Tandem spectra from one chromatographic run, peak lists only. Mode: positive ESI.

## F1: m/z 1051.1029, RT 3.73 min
> 1051.104|999
> 414.232|431
> 228.173|364
> 183.147|268
> 211.143|212
> 902.733|168
> 888.981|163
> 453.242|151
> 552.313|118
> 324.228|116
> 229.173|112
> 354.176|106
> 327.236|104
> 454.246|102
> 940.447|102
> 355.181|101
> 372.156|98
> 416.245|94
> 299.140|93
> 894.869|91
> 1036.153|91
> 126.058|89
> 785.302|85
> 939.774|84
> 514.779|82
> 1015.146|80
> 735.789|78
> 197.125|77
> 84.047|76
> 243.148|76
> 776.472|76
> 845.390|76
> 905.369|75
> 171.076|74
> 823.364|74
> 1011.785|73

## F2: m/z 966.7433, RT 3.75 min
> 366.137|999
> 204.087|872
> 138.055|825
> 168.065|389
> 186.074|359
> 126.057|230
> 367.142|139
> 372.150|119
> 110.072|115
> 183.146|110
> 862.488|106
> 226.082|102
> 485.230|101
> 407.162|88
> 230.115|79
> 243.111|76
> 169.128|75
> 528.191|74
> 426.232|73
> 379.178|72
> 139.058|70
> 666.370|68
> 460.213|64
> 264.102|64
> 783.905|64
> 615.673|59
> 291.148|57
> 355.135|57
> 229.149|55
> 212.110|51
> 832.463|50
> 687.378|48
> 952.897|48
> 252.109|47
> 217.078|47
> 265.146|45

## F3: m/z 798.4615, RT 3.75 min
> 438.233|999
> 323.171|490
> 226.121|386
> 227.121|223
> 439.240|205
> 101.070|167
> 535.326|153
> 511.284|148
> 227.102|144
> 212.140|138
> 345.179|128
> 436.255|117
> 422.241|117
> 440.244|114
> 408.257|110
> 341.180|107
> 324.173|102
> 295.180|101
> 211.142|100
> 228.169|91
> 115.086|91
> 724.526|90
> 625.382|89
> 322.176|85
> 183.149|85
> 116.068|83
> 423.244|81
> 523.301|77
> 357.020|77
> 327.173|76
> 536.332|74
> 579.843|74
> 294.201|74
> 136.074|73
> 561.330|72
> 305.158|71

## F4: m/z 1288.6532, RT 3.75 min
> 366.139|999
> 204.087|397
> 168.066|383
> 138.053|197
> 186.075|191
> 367.144|160
> 187.080|97
> 569.219|68
> 126.055|59
> 292.104|58
> 485.236|56
> 731.257|54
> 570.218|52
> 448.225|46
> 598.319|42
> 862.466|40
> 161.027|40
> 880.674|40
> 1112.904|40
> 348.135|40
> 451.660|39
> 880.964|39
> 780.399|38
> 368.143|35
> 412.217|34
> 532.202|34
> 1011.872|34
> 97.049|33
> 972.138|33
> 374.172|32
> 1181.267|32
> 1092.989|32
> 342.174|32
> 372.148|31
> 745.403|31
> 482.247|31

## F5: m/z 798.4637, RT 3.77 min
> 438.234|999
> 323.171|700
> 439.237|450
> 226.119|360
> 212.141|349
> 341.181|244
> 116.071|154
> 507.338|154
> 436.253|147
> 422.248|140
> 342.186|137
> 227.120|135
> 305.161|130
> 295.176|125
> 101.070|120
> 535.317|119
> 624.367|114
> 324.185|107
> 208.117|96
> 198.124|94
> 628.372|94
> 511.284|90
> 431.241|89
> 181.096|82
> 325.183|77
> 536.331|77
> 607.353|77
> 231.123|74
> 450.275|70
> 795.090|70
> 753.921|67
> 268.169|65
> 398.488|63
> 532.485|63
> 583.300|63
> 596.373|63

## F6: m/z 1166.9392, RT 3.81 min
> 366.143|999
> 204.089|770
> 186.078|509
> 168.065|362
> 138.057|258
> 367.150|216
> 205.119|167
> 144.067|155
> 205.088|137
> 372.153|129
> 197.125|117
> 126.058|111
> 785.448|110
> 1143.616|108
> 862.469|105
> 408.218|102
> 243.107|96
> 933.515|92
> 711.393|91
> 187.079|90
> 1100.585|90
> 1045.187|87
> 97.029|86
> 110.073|86
> 666.359|83
> 1146.597|80
> 1144.661|79
> 329.139|78
> 785.927|78
> 136.083|78
> 987.012|78
> 479.285|77
> 415.276|75
> 1163.707|75
> 1136.596|73
> 226.127|71

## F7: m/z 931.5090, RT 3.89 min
> 243.135|999
> 215.138|678
> 522.791|675
> 298.175|662
> 356.218|590
> 763.411|569
> 729.411|530
> 197.125|520
> 280.164|519
> 426.235|496
> 567.290|432
> 448.232|402
> 136.075|387
> 764.412|375
> 230.114|369
> 523.293|349
> 523.794|344
> 662.355|342
> 211.143|340
> 282.181|323
> 252.108|317
> 735.407|317
> 169.135|316
> 110.070|313
> 566.327|305
> 316.184|303
> 735.911|303
> 408.224|300
> 810.441|273
> 865.978|266
> 365.204|255
> 740.358|245
> 661.858|241
> 577.820|236
> 183.151|229
> 835.438|228

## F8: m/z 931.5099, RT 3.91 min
> 243.132|999
> 215.138|714
> 763.409|703
> 522.792|643
> 448.229|577
> 197.128|555
> 729.406|522
> 426.232|516
> 280.166|510
> 356.219|501
> 169.134|444
> 710.384|444
> 252.110|355
> 183.149|353
> 523.294|353
> 567.292|343
> 230.113|343
> 282.180|343
> 735.914|341
> 365.210|333
> 211.143|329
> 810.947|323
> 281.167|315
> 735.409|310
> 580.322|300
> 523.781|295
> 615.357|293
> 834.447|291
> 136.075|287
> 408.217|280
> 764.418|256
> 265.126|255
> 170.138|252
> 730.415|245
> 566.326|244
> 379.172|241

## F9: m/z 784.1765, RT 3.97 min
> 243.109|999
> 372.150|927
> 280.166|642
> 205.118|508
> 729.403|494
> 485.234|484
> 448.231|482
> 211.143|441
> 226.082|418
> 298.176|389
> 183.149|370
> 252.110|350
> 169.133|347
> 230.114|343
> 355.125|333
> 701.379|322
> 136.076|313
> 644.838|310
> 426.235|294
> 519.267|269
> 197.128|268
> 365.208|266
> 598.316|260
> 572.326|255
> 413.732|255
> 645.336|250
> 577.311|247
> 691.353|233
> 282.180|230
> 334.186|227
> 110.072|227
> 730.405|216
> 666.352|212
> 379.172|209
> 615.359|209
> 464.225|194

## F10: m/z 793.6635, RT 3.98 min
> 243.109|999
> 372.152|757
> 226.083|544
> 132.078|539
> 110.071|453
> 183.148|289
> 355.123|280
> 252.105|260
> 211.145|259
> 215.115|208
> 338.102|200
> 205.118|198
> 448.226|177
> 227.175|173
> 485.238|165
> 244.108|164
> 215.137|162
> 296.092|155
> 197.128|147
> 468.210|144
> 356.215|140
> 308.184|137
> 136.075|137
> 373.152|133
> 101.073|132
> 199.182|129
> 212.106|127
> 415.252|123
> 214.154|121
> 598.318|120
> 783.403|120
> 280.163|119
> 228.134|118
> 729.407|115
> 258.107|114
> 230.113|113

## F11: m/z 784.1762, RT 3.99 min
> 243.109|999
> 372.153|850
> 183.148|639
> 280.166|615
> 226.083|528
> 252.110|527
> 169.133|502
> 448.230|466
> 205.118|457
> 485.233|408
> 136.076|403
> 282.181|375
> 729.405|375
> 211.144|318
> 197.128|302
> 110.071|281
> 379.171|277
> 644.836|256
> 598.318|252
> 365.207|239
> 334.187|228
> 298.174|220
> 426.234|220
> 701.382|218
> 615.359|214
> 355.127|211
> 691.350|209
> 519.265|197
> 132.077|194
> 230.113|185
> 730.407|184
> 572.331|182
> 468.210|180
> 413.731|180
> 578.268|175
> 266.126|172

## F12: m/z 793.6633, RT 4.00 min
> 243.108|999
> 226.080|565
> 372.153|539
> 183.148|424
> 132.076|418
> 110.073|360
> 205.118|318
> 227.176|301
> 485.238|297
> 355.123|285
> 338.100|254
> 252.108|247
> 209.053|243
> 415.251|243
> 199.182|234
> 211.145|215
> 296.088|204
> 184.070|178
> 215.140|164
> 136.077|144
> 356.210|140
> 200.136|140
> 244.169|139
> 448.232|137
> 197.129|136
> 212.103|135
> 244.111|135
> 468.212|134
> 426.230|134
> 341.216|133
> 226.115|122
> 564.266|119
> 464.231|117
> 325.185|116
> 298.178|110
> 337.114|110

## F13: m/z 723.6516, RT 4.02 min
> 215.138|999
> 448.230|493
> 280.163|492
> 169.134|490
> 205.118|456
> 136.077|438
> 211.143|372
> 197.126|366
> 356.217|316
> 338.207|308
> 183.148|279
> 110.072|266
> 243.136|261
> 252.107|260
> 413.734|260
> 334.187|245
> 282.182|238
> 261.124|230
> 580.328|230
> 310.210|223
> 691.357|220
> 464.219|219
> 101.070|202
> 298.182|202
> 199.180|186
> 187.107|184
> 519.259|181
> 661.862|179
> 365.201|177
> 578.261|160
> 230.115|154
> 351.211|150
> 308.181|147
> 658.371|142
> 566.825|140
> 420.241|134

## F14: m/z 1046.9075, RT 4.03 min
> 197.129|999
> 280.167|993
> 426.234|991
> 862.475|982
> 243.108|840
> 572.330|792
> 298.176|750
> 486.223|717
> 785.442|698
> 372.149|678
> 373.139|660
> 408.224|654
> 783.399|648
> 784.944|579
> 729.403|574
> 572.831|567
> 599.309|565
> 244.093|524
> 169.133|514
> 863.477|498
> 282.180|489
> 783.907|468
> 427.239|461
> 485.236|450
> 448.231|441
> 205.119|431
> 211.144|430
> 136.076|424
> 415.256|410
> 939.539|397
> 740.377|371
> 996.525|361
> 866.979|344
> 712.401|310
> 713.389|308
> 730.409|308

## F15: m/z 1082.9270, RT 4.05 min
> 862.482|999
> 785.443|871
> 485.236|828
> 426.235|812
> 280.165|759
> 298.175|664
> 572.329|655
> 572.835|649
> 711.405|610
> 839.449|606
> 784.942|590
> 839.966|567
> 933.508|537
> 598.317|528
> 356.191|524
> 464.228|498
> 729.399|493
> 1082.927|492
> 825.458|485
> 785.943|442
> 372.156|440
> 666.357|430
> 1043.548|430
> 258.109|425
> 938.525|425
> 1052.562|423
> 758.425|412
> 230.115|406
> 939.530|395
> 448.227|392
> 757.915|392
> 1052.067|391
> 863.478|390
> 252.108|372
> 169.132|366
> 701.388|363

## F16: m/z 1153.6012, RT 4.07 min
> 1143.649|999
> 1144.653|595
> 862.474|531
> 426.234|515
> 572.328|485
> 784.944|418
> 785.444|417
> 498.181|390
> 280.165|301
> 197.128|265
> 298.174|248
> 666.355|245
> 572.833|244
> 611.263|241
> 205.119|234
> 527.245|227
> 136.074|223
> 372.151|222
> 169.135|208
> 243.109|206
> 933.516|199
> 258.110|195
> 427.240|195
> 1145.662|192
> 414.165|190
> 408.225|190
> 252.110|187
> 480.174|179
> 729.397|173
> 691.359|172
> 785.946|167
> 415.253|163
> 485.237|163
> 863.481|160
> 866.978|150
> 448.233|148

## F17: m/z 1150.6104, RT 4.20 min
> 366.141|999
> 204.087|704
> 138.055|559
> 168.065|549
> 186.075|312
> 367.144|262
> 438.233|146
> 197.129|132
> 126.054|118
> 325.187|100
> 763.406|86
> 495.290|82
> 721.464|82
> 144.065|81
> 808.404|74
> 424.255|73
> 609.376|72
> 205.091|68
> 834.450|67
> 407.163|63
> 439.240|62
> 622.392|62
> 608.375|59
> 709.333|59
> 323.170|59
> 569.216|51
> 731.275|50
> 110.074|50
> 732.267|46
> 509.305|45
> 200.104|44
> 396.217|43
> 834.553|41
> 296.196|40
> 834.510|39
> 235.083|39

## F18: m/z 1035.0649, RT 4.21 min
> 204.087|999
> 366.136|813
> 186.076|727
> 126.055|334
> 228.135|307
> 299.173|291
> 138.057|230
> 862.481|209
> 230.112|142
> 415.256|140
> 168.063|136
> 412.260|114
> 525.330|112
> 229.099|110
> 448.242|103
> 622.034|100
> 168.106|91
> 356.193|91
> 313.191|91
> 300.176|86
> 457.732|85
> 510.315|84
> 867.583|81
> 298.191|80
> 623.847|79
> 282.179|78
> 735.326|78
> 845.440|78
> 426.273|77
> 426.313|76
> 101.069|75
> 1032.587|75
> 206.095|74
> 993.557|74
> 201.134|73
> 730.398|72

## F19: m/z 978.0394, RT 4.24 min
> 478.270|999
> 379.197|794
> 351.205|496
> 479.264|439
> 591.350|320
> 204.088|319
> 168.064|302
> 380.201|257
> 226.116|250
> 366.139|236
> 450.270|235
> 310.211|194
> 197.129|171
> 603.344|170
> 138.058|158
> 381.200|157
> 143.119|156
> 495.294|156
> 171.114|153
> 186.075|133
> 422.236|117
> 110.075|116
> 252.136|113
> 274.098|110
> 325.188|108
> 926.468|108
> 183.146|107
> 136.077|104
> 603.318|100
> 721.461|100
> 169.068|99
> 592.358|94
> 658.370|92
> 942.501|92
> 388.224|88
> 739.395|88

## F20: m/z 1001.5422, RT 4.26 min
> 467.250|999
> 280.166|867
> 426.234|844
> 862.479|793
> 204.086|715
> 354.166|683
> 169.133|658
> 197.128|628
> 298.177|604
> 572.333|553
> 230.114|550
> 136.076|547
> 282.181|459
> 138.056|455
> 205.120|452
> 784.941|426
> 729.406|418
> 408.223|399
> 439.253|392
> 580.338|388
> 366.138|376
> 448.234|366
> 211.144|353
> 572.831|346
> 636.349|343
> 252.109|338
> 933.513|337
> 415.254|330
> 694.376|310
> 183.150|306
> 468.251|304
> 464.228|276
> 730.406|268
> 365.201|264
> 717.867|260
> 470.273|253

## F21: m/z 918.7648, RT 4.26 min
> 299.171|999
> 228.135|890
> 763.410|673
> 412.258|532
> 280.168|510
> 525.339|438
> 729.402|402
> 522.797|391
> 211.145|339
> 834.448|337
> 523.295|335
> 448.229|326
> 298.175|323
> 282.181|291
> 169.135|285
> 426.229|271
> 313.185|266
> 110.070|251
> 764.412|248
> 252.108|241
> 638.419|234
> 456.271|234
> 197.127|233
> 730.410|231
> 298.212|230
> 136.076|226
> 183.150|221
> 567.283|214
> 519.269|202
> 426.275|186
> 316.189|174
> 464.232|172
> 365.208|172
> 300.173|171
> 334.188|171
> 227.178|163

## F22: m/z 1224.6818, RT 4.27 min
> 299.170|999
> 228.134|682
> 412.256|620
> 1224.685|487
> 525.339|447
> 763.412|389
> 426.271|266
> 1044.586|246
> 366.138|223
> 735.902|212
> 735.409|204
> 298.213|203
> 526.342|197
> 204.087|183
> 1045.587|177
> 638.425|163
> 300.174|156
> 567.290|155
> 413.261|155
> 384.261|148
> 341.219|129
> 186.075|125
> 1020.584|121
> 1046.586|117
> 411.292|116
> 834.447|114
> 168.065|109
> 252.110|108
> 1102.116|102
> 110.071|101
> 313.184|99
> 138.053|90
> 211.109|88
> 816.937|88
> 1101.623|88
> 764.432|87

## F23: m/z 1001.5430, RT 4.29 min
> 280.166|999
> 298.176|905
> 467.247|873
> 366.143|649
> 204.085|627
> 183.148|623
> 862.471|614
> 572.333|608
> 230.116|561
> 933.519|518
> 580.329|505
> 863.478|464
> 354.162|456
> 205.119|445
> 169.131|443
> 136.076|432
> 211.143|427
> 581.336|426
> 729.408|425
> 439.259|408
> 448.231|405
> 426.229|399
> 572.833|379
> 408.224|363
> 866.465|355
> 785.440|348
> 464.227|347
> 282.180|308
> 718.383|292
> 365.208|290
> 717.872|282
> 197.125|261
> 443.229|257
> 577.316|249
> 578.311|247
> 468.250|246

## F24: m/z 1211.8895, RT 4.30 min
> 366.139|999
> 204.087|779
> 138.054|357
> 168.066|319
> 186.076|177
> 367.146|139
> 197.127|130
> 396.223|95
> 569.221|80
> 512.194|72
> 721.452|69
> 325.191|68
> 205.090|60
> 144.068|60
> 407.168|59
> 608.376|54
> 722.465|54
> 862.471|50
> 169.068|50
> 110.071|46
> 304.977|45
> 1209.624|45
> 424.263|44
> 310.216|43
> 1060.690|43
> 126.056|41
> 495.296|41
> 1032.462|41
> 98.063|40
> 509.327|39
> 570.222|39
> 894.408|38
> 167.085|38
> 1165.273|38
> 139.061|37
> 220.061|37

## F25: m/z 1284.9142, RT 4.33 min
> 366.142|999
> 204.088|623
> 138.055|444
> 168.065|442
> 274.090|391
> 367.148|274
> 512.196|188
> 205.094|159
> 186.073|126
> 292.100|109
> 144.064|108
> 407.167|96
> 368.139|96
> 1258.795|95
> 608.384|83
> 509.334|82
> 513.188|79
> 126.055|75
> 834.537|70
> 785.439|70
> 569.212|69
> 299.170|68
> 450.242|65
> 1223.370|63
> 528.186|62
> 1223.633|61
> 167.031|61
> 1118.118|60
> 182.043|60
> 109.025|59
> 366.193|59
> 393.217|58
> 197.128|57
> 944.452|57
> 989.417|56
> 440.255|55

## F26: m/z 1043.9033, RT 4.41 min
> 226.118|999
> 341.181|676
> 511.283|359
> 905.482|248
> 323.172|225
> 825.425|220
> 887.476|206
> 440.246|206
> 342.186|193
> 204.088|179
> 366.139|174
> 624.368|158
> 327.165|152
> 422.237|135
> 533.311|127
> 138.055|124
> 309.153|116
> 888.485|109
> 227.122|106
> 826.428|102
> 493.272|100
> 808.408|97
> 906.494|94
> 324.159|92
> 183.150|92
> 198.124|90
> 709.327|80
> 436.250|78
> 719.384|77
> 806.419|75
> 807.424|69
> 274.097|69
> 512.285|68
> 244.129|68
> 788.415|66
> 946.528|65

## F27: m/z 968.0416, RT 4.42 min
> 197.129|999
> 169.133|928
> 280.165|870
> 763.408|790
> 522.795|775
> 729.404|619
> 325.186|607
> 298.175|555
> 426.233|552
> 608.377|536
> 211.144|515
> 448.230|513
> 523.295|505
> 603.347|499
> 230.113|480
> 183.149|477
> 721.458|464
> 509.308|459
> 136.076|454
> 252.109|423
> 396.225|392
> 764.413|391
> 834.445|384
> 495.292|379
> 282.182|377
> 365.206|367
> 408.224|345
> 622.390|343
> 834.543|334
> 316.187|327
> 730.403|324
> 538.823|313
> 519.267|301
> 615.361|300
> 567.288|292
> 659.890|290

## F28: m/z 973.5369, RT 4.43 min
> 169.133|999
> 197.128|936
> 325.186|880
> 973.534|590
> 763.412|508
> 396.220|470
> 183.148|455
> 721.461|432
> 448.230|413
> 211.145|401
> 110.071|386
> 495.293|368
> 426.236|355
> 252.109|347
> 136.075|336
> 204.086|327
> 280.165|319
> 230.112|309
> 316.190|298
> 608.373|286
> 522.797|272
> 729.399|263
> 509.308|255
> 282.179|238
> 622.389|229
> 603.353|225
> 834.546|222
> 449.233|217
> 365.207|203
> 483.309|200
> 227.175|196
> 538.837|187
> 567.287|187
> 740.368|183
> 603.847|180
> 715.732|179

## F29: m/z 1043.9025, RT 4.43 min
> 226.118|999
> 341.181|824
> 511.288|337
> 887.477|241
> 825.428|236
> 323.170|228
> 905.483|209
> 327.162|173
> 624.364|169
> 533.312|162
> 906.493|162
> 440.251|153
> 309.155|152
> 808.409|149
> 227.121|143
> 436.257|115
> 183.148|110
> 342.184|109
> 886.487|103
> 204.088|101
> 198.125|99
> 888.471|93
> 274.093|91
> 826.429|83
> 324.159|75
> 493.278|69
> 719.383|69
> 244.130|68
> 408.267|68
> 789.404|68
> 806.410|66
> 625.371|65
> 946.536|63
> 138.061|62
> 788.415|59
> 422.245|55

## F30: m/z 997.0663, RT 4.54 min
> 169.133|999
> 197.130|953
> 325.188|935
> 298.176|907
> 280.166|865
> 862.479|739
> 729.407|679
> 426.237|611
> 721.456|611
> 572.331|593
> 608.386|573
> 396.220|554
> 448.234|535
> 205.119|534
> 509.307|516
> 183.148|514
> 211.143|505
> 603.348|494
> 495.290|491
> 622.401|490
> 408.223|467
> 226.118|462
> 282.182|460
> 424.253|453
> 230.113|415
> 415.253|374
> 785.947|374
> 345.181|351
> 604.349|336
> 863.478|334
> 372.154|333
> 334.186|330
> 538.829|320
> 379.171|317
> 572.835|311
> 365.206|296

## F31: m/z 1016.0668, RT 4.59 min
> 325.187|999
> 396.223|821
> 622.394|596
> 197.127|484
> 169.135|430
> 143.118|399
> 572.327|392
> 729.409|383
> 426.232|317
> 101.069|314
> 230.114|297
> 448.228|287
> 456.277|276
> 973.541|271
> 205.119|258
> 509.311|246
> 862.485|244
> 211.147|243
> 226.122|241
> 397.225|241
> 666.353|225
> 268.164|224
> 200.109|222
> 623.388|204
> 415.251|195
> 171.114|191
> 566.323|190
> 280.167|182
> 863.493|181
> 572.829|180
> 449.235|175
> 326.188|173
> 934.510|173
> 933.525|171
> 252.110|171
> 408.228|168

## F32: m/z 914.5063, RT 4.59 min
> 345.175|999
> 226.118|689
> 409.246|327
> 436.255|290
> 211.143|246
> 183.150|187
> 230.113|174
> 198.124|165
> 346.184|164
> 296.162|141
> 327.164|130
> 227.120|127
> 169.133|127
> 522.327|126
> 197.128|123
> 381.250|118
> 494.237|118
> 862.488|116
> 607.319|115
> 280.162|111
> 410.244|108
> 598.305|103
> 136.074|103
> 328.155|96
> 365.205|92
> 426.234|92
> 252.106|92
> 555.315|91
> 780.424|91
> 205.117|88
> 323.173|87
> 298.179|87
> 110.073|84
> 448.227|82
> 697.369|81
> 437.251|81

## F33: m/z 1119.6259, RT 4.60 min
> 341.181|999
> 226.118|735
> 342.183|255
> 198.125|242
> 1051.589|207
> 227.121|196
> 436.257|171
> 624.369|171
> 1052.595|167
> 327.163|160
> 905.484|155
> 440.248|153
> 323.171|148
> 887.480|134
> 211.140|122
> 138.051|119
> 888.478|109
> 511.287|108
> 906.481|108
> 1059.626|103
> 204.085|99
> 355.227|98
> 310.211|89
> 366.145|86
> 324.151|85
> 227.175|83
> 183.149|82
> 1060.627|76
> 533.315|73
> 744.423|70
> 169.134|70
> 946.536|70
> 598.312|69
> 952.541|69
> 999.580|68
> 422.243|66

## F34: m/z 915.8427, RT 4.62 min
> 345.176|999
> 226.118|793
> 436.256|414
> 183.148|300
> 346.178|219
> 211.143|167
> 198.122|166
> 230.113|150
> 409.246|127
> 607.324|105
> 328.154|102
> 697.375|94
> 169.135|86
> 410.244|85
> 268.167|85
> 248.122|85
> 408.262|84
> 282.183|80
> 470.243|80
> 381.254|76
> 323.170|76
> 298.174|75
> 598.303|74
> 199.109|72
> 555.319|70
> 556.312|70
> 453.242|67
> 296.157|65
> 339.166|63
> 462.229|63
> 862.464|61
> 572.330|60
> 227.126|58
> 169.098|58
> 115.086|57
> 437.259|57

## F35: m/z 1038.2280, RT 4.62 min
> 226.119|999
> 341.183|816
> 808.400|497
> 436.253|338
> 709.337|279
> 809.402|270
> 581.276|256
> 887.469|245
> 198.126|208
> 183.149|207
> 227.119|197
> 325.186|185
> 396.220|182
> 260.110|179
> 905.495|169
> 323.175|165
> 377.220|165
> 197.129|162
> 622.392|160
> 211.141|156
> 710.335|155
> 624.362|154
> 204.088|154
> 511.289|154
> 453.224|142
> 906.497|132
> 719.394|132
> 729.405|124
> 295.182|122
> 280.166|119
> 340.192|119
> 862.471|118
> 810.404|117
> 205.115|111
> 240.102|110
> 270.181|108

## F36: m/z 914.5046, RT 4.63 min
> 345.177|999
> 226.119|865
> 211.144|271
> 183.147|259
> 436.253|210
> 198.125|186
> 227.117|162
> 339.166|152
> 115.088|139
> 169.133|127
> 366.137|112
> 409.247|110
> 110.071|103
> 780.423|97
> 328.158|96
> 817.452|96
> 410.241|95
> 197.126|87
> 354.177|87
> 346.175|83
> 522.327|83
> 716.365|82
> 245.127|78
> 268.169|74
> 199.111|73
> 231.105|71
> 408.258|71
> 200.141|70
> 282.181|69
> 257.128|69
> 340.186|68
> 776.463|67
> 136.076|67
> 465.211|66
> 86.101|66
> 579.322|66

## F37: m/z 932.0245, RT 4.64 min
> 507.224|999
> 932.018|980
> 211.145|921
> 183.148|888
> 640.374|818
> 110.071|720
> 129.103|606
> 226.119|605
> 753.439|562
> 326.209|547
> 245.128|434
> 171.114|409
> 484.786|392
> 217.134|338
> 181.098|333
> 339.199|331
> 725.451|328
> 881.545|328
> 115.086|318
> 626.382|299
> 893.987|295
> 641.388|293
> 199.109|289
> 754.447|286
> 640.883|277
> 444.238|267
> 475.783|246
> 632.375|240
> 631.378|240
> 893.483|235
> 294.182|207
> 770.481|206
> 286.144|205
> 894.483|202
> 198.124|195
> 227.118|188

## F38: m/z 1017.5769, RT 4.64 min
> 325.187|999
> 396.222|893
> 197.129|862
> 169.135|730
> 298.177|690
> 862.482|664
> 622.390|639
> 205.118|629
> 572.334|627
> 282.180|625
> 426.233|607
> 280.165|546
> 171.148|539
> 729.410|511
> 199.143|499
> 183.150|480
> 509.305|470
> 211.145|436
> 448.229|378
> 230.111|355
> 572.829|324
> 666.357|313
> 470.269|310
> 226.118|305
> 136.075|294
> 735.482|292
> 623.401|289
> 820.536|270
> 784.940|256
> 686.876|253
> 863.477|247
> 227.170|245
> 854.413|243
> 379.174|240
> 365.705|234
> 408.227|232

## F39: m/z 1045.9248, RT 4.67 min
> 226.119|999
> 268.162|579
> 340.164|480
> 410.243|455
> 830.484|435
> 584.309|420
> 566.339|379
> 244.167|326
> 770.414|326
> 367.237|317
> 453.241|304
> 454.243|290
> 204.086|282
> 578.325|282
> 889.549|281
> 183.150|276
> 245.128|270
> 780.445|270
> 883.498|259
> 211.141|257
> 677.388|256
> 776.457|254
> 884.513|230
> 829.969|226
> 682.861|222
> 198.125|219
> 682.364|216
> 169.100|214
> 141.101|207
> 282.181|206
> 115.085|202
> 368.238|200
> 136.076|199
> 780.956|195
> 942.508|193
> 523.325|191

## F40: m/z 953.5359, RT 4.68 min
> 226.117|999
> 345.173|780
> 211.142|419
> 183.147|336
> 233.128|260
> 185.163|239
> 169.131|227
> 340.158|225
> 231.096|220
> 310.214|211
> 436.251|200
> 324.233|187
> 453.246|178
> 423.294|162
> 198.126|155
> 354.170|149
> 213.158|143
> 339.201|141
> 465.207|141
> 356.189|140
> 459.230|138
> 230.120|137
> 438.268|136
> 456.275|135
> 261.124|134
> 473.239|130
> 318.143|127
> 217.134|126
> 197.128|124
> 294.179|119
> 917.449|118
> 578.311|118
> 862.472|117
> 552.314|117
> 120.083|114
> 245.133|112

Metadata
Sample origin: Homo sapiens
Mass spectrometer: maXis
Study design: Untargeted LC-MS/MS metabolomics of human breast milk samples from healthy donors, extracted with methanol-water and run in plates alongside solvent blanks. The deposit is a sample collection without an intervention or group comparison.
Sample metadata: method: positive ESI, C18 RP-UPLC, maXis Impact, 5 uL injection; clinical group: healthy; material: breast milk; extract: methanol-water (4:1)
